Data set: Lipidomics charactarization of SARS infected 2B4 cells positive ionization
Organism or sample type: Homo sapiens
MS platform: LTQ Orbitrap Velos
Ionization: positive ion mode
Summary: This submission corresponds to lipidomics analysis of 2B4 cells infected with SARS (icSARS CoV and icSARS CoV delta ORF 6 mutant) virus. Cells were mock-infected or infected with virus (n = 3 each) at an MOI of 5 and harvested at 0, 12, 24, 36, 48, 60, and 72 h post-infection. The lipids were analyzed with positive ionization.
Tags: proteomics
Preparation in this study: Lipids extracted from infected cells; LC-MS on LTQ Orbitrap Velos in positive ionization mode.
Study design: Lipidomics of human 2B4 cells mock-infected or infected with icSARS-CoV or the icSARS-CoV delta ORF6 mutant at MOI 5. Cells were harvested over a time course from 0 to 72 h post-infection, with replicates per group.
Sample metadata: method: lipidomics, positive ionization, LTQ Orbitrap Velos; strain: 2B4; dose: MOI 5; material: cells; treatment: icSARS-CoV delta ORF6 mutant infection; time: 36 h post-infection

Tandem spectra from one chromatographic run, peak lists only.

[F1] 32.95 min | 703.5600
strong (>30%): 185.0203 184.0233
medium (5-30%): 685.6057 186.0289

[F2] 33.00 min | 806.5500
strong (>30%): 607.5597 183.9823
medium (5-30%): 788.4987 621.5353 606.5622 605.5721 184.9808
weak (<5%): 789.3799 665.6002 185.9638

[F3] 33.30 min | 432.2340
strong (>30%): 98.9834
medium (5-30%): 414.3729 414.0778 376.3167 362.0258 351.0727 331.1577 312.2944 311.2910 242.2458 240.1400 210.9478 195.1021 149.0424

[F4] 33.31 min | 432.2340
strong (>30%): 415.2091 414.3240 320.9170
medium (5-30%): 396.3195 376.3242 375.2230 345.2703 344.0754 343.0561 326.2672 322.8928 320.2580 312.3115 311.3368

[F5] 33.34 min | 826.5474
strong (>30%): 184.0720
medium (5-30%): 643.4643 627.5294 605.5456 341.3023 222.0122 146.9807 132.1373
weak (<5%): 185.0760 102.0543 95.0850

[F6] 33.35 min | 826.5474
strong (>30%): 627.5434
medium (5-30%): 808.6169 767.4996 641.6172
weak (<5%): 725.5361 628.1474

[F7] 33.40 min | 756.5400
strong (>30%): 184.0043
medium (5-30%): 615.5128 185.9777 184.9883
weak (<5%): 697.5266 255.1984

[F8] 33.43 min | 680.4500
strong (>30%): 606.3741 550.3123 494.2494 184.0720
medium (5-30%): 662.4365 605.3730 568.3209 549.3082 496.2656 493.2469 186.0762 185.0756
weak (<5%): 495.2607 438.1888

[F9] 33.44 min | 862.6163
strong (>30%): 207.9968 184.0719
medium (5-30%): 857.0437 677.5474 600.3644 543.4326 521.4548 508.2707 407.2210 374.2034 264.2670 236.0274 146.9802 120.9650

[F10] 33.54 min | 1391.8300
strong (>30%): 1368.8717 1342.3860 1250.9631 1247.9105 1231.7540 1209.1915 1111.8584 887.5674 884.7688 714.6859 705.5255 692.5962 688.5538 687.5914

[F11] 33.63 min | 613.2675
strong (>30%): 596.1728 239.2010
medium (5-30%): 339.9733
weak (<5%): 557.3623

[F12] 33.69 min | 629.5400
strong (>30%): 342.3058 341.3000
medium (5-30%): 345.2467 343.2816 289.2474 271.2205
weak (<5%): 611.4597 573.5318 555.5176 267.2264 203.1282

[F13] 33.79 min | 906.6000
strong (>30%): 888.6804 646.4429
medium (5-30%): 889.7692 871.5015 846.4921 821.5322 819.5807 761.5486 748.6169 679.5149 648.4644 624.6602 568.6370 184.1197

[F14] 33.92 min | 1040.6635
strong (>30%): 1022.6810 536.5744
medium (5-30%): 878.7800 860.5981
weak (<5%): 554.6262

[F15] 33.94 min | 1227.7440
strong (>30%): 1209.7509 1042.7213 1024.7635 1006.7897 986.6421 930.5300 844.7773
medium (5-30%): 1192.8323 1164.8358 1154.8192 1098.6844 1046.6888 900.6797 520.5354

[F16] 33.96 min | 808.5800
strong (>30%): 790.6078 184.0118
medium (5-30%): 678.5149 667.5479 666.5514 650.4714 649.4785 621.4911 537.4229 482.3755 184.9210
weak (<5%): 749.6033 648.4227 623.5265

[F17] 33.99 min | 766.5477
strong (>30%): 749.5034 748.5499 625.5388 184.0038
medium (5-30%): 766.5392 707.4957 706.5768 679.5306 668.5970 623.6374 403.2518 375.2535 364.2514 184.9430

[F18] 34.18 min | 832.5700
strong (>30%): 183.9878
medium (5-30%): 814.6653 773.6042 745.5054 647.5399 633.5999 184.9840
weak (<5%): 815.4916 772.5889 746.4029 354.9932 185.9775

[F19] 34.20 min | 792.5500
strong (>30%): 607.5814
medium (5-30%): 651.5690 606.6089 605.5834 184.0248
weak (<5%): 774.5683 608.2568

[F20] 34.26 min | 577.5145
strong (>30%): 521.3167 265.2000 239.1849
medium (5-30%): 559.3986 503.4875 465.3597 321.2383 247.1742 237.1916 135.0396
weak (<5%): 299.2831 151.1961 149.1228 137.0834

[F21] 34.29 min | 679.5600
strong (>30%): 661.4591 623.4013 184.0056
medium (5-30%): 605.3892 595.4055 567.3434 186.0063 185.0009
weak (<5%): 607.4254

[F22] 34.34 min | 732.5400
strong (>30%): 184.0161
medium (5-30%): 186.0041 184.9994

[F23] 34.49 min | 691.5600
strong (>30%): 184.0719
medium (5-30%): 186.0761 185.0755

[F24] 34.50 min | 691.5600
strong (>30%): 185.0066 184.0278
medium (5-30%): 673.5817 186.0148
weak (<5%): 635.4257

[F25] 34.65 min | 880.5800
strong (>30%): 821.5333 556.5436 183.9983
medium (5-30%): 863.7138 862.6165 793.5378 718.6954 697.5058 695.6517 681.5764 621.4954 579.6006 538.5661 282.8314

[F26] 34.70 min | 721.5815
strong (>30%): 184.0136
medium (5-30%): 721.5723 704.4627 703.5192 665.4211 661.4770 363.2336 362.2209
weak (<5%): 360.2158 184.9904

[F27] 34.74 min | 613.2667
strong (>30%): 596.2455 239.1786
medium (5-30%): 595.3976 557.3655 339.9547 327.2638

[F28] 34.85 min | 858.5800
strong (>30%): 184.0141
medium (5-30%): 771.5916 673.5550 282.9880 185.0117
weak (<5%): 840.6030 185.9721

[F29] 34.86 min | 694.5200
strong (>30%): 184.0720
medium (5-30%): 186.0763 185.0755

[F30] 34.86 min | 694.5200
strong (>30%): 184.9936 184.0141
medium (5-30%): 676.6160 638.3942 336.1845 186.0081
weak (<5%): 570.4415 337.2814
